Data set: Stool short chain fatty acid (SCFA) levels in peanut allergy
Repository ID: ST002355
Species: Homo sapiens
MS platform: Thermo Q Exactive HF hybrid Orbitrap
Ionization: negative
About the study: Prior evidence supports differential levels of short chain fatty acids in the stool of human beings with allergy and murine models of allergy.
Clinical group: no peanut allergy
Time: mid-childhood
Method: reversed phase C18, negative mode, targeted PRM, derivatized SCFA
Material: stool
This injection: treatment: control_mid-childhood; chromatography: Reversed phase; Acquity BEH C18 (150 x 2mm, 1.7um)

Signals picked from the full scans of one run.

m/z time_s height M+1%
279.1800 639 4.4e3 -
243.1598 639 1.4e4 -
445.8314 639 4.3e3 -
254.9055 640 5.2e3 -
329.2333 640 4.4e3 -
388.8587 640 4.2e3 -
447.1435 640 4.2e3 -
196.9463 640 1.2e4 -
157.8711 640 4.7e3 -
209.8332 640 3.9e3 -
285.0969 640 6.0e3 -
196.9406 640 4.1e3 -
351.0883 641 1.3e4 -
280.0438 641 8.1e3 -
262.1195 641 6.5e3 -
210.9158 641 4.3e3 -
378.8494 641 4.3e3 -
352.0915 641 1.5e4 -
285.1011 641 6.3e3 -
409.1324 641 5.6e3 -
343.1583 641 4.3e3 -
236.8870 641 3.8e3 -
330.1094 641 1.1e4 -
235.8613 641 9.3e3 -
402.0398 641 6.6e3 -
297.0621 641 4.8e3 -
234.7612 641 4.0e3 -
207.8776 641 3.7e3 -
269.0853 641 3.6e3 -
380.9947 641 2.1e4 19
157.8714 641 4.8e3 -
187.9337 641 4.5e3 -
265.1809 641 4.3e3 -
365.8887 642 5.3e3 -
230.7660 642 4.7e3 -
309.1707 642 2.2e4 22
414.1499 642 6.0e3 -
315.8332 642 4.4e3 -
174.9255 642 4.2e3 -
323.9004 642 3.9e3 -
432.8652 642 3.9e3 -
201.9318 642 3.8e3 -
348.8858 642 3.6e3 -
240.1259 642 3.6e3 -
252.0957 643 5.3e3 -
375.1814 643 4.7e3 -
299.1863 643 3.6e3 -
311.1323 643 1.6e4 -
207.1021 643 1.3e4 -
157.8714 643 5.2e3 -
260.1824 643 4.8e3 -
322.9042 643 4.3e3 -
337.8887 643 3.9e3 -
171.8311 643 6.0e3 -
287.1863 643 3.6e3 -
341.1427 644 3.9e3 -
161.9126 644 3.6e3 -
319.8094 644 3.6e3 -
299.1599 644 8.2e3 -
175.8864 644 4.3e3 -
154.9730 644 3.9e3 -
255.1510 644 2.0e4 -
362.1722 644 6.9e3 -
322.0656 644 6.7e3 -
447.8083 644 4.3e3 -
152.0217 644 4.1e3 -
235.9892 645 8.5e3 -
218.0566 645 7.2e3 -
319.0798 645 3.9e3 -
321.9425 645 3.8e3 -
357.1555 645 3.7e3 -
211.0970 645 1.3e4 -
229.1442 645 1.1e4 -
171.8311 645 6.3e3 -
187.9337 645 5.1e3 -
268.1919 645 4.0e3 -
157.8713 646 5.3e3 -
347.0103 646 1.1e4 -
318.0263 646 9.4e3 -
349.0080 646 6.9e3 -
251.1168 646 5.8e3 -
313.2386 646 5.1e3 -
186.9332 646 4.3e3 -
175.9678 646 3.6e3 -
313.1154 647 2.1e4 -
409.1666 647 8.0e3 -
157.8710 647 5.3e3 -
279.1800 647 3.9e3 -
296.1251 647 9.9e3 -
345.2070 647 5.5e3 -
322.8931 647 4.0e3 -
284.9246 647 3.7e3 -
214.1070 647 3.6e3 -
237.8972 647 3.7e3 -
226.9177 647 4.4e3 -
295.8817 647 4.1e3 -
458.8617 647 3.6e3 -
315.1811 648 6.0e3 -
157.8713 648 5.2e3 -
336.8559 648 3.7e3 -
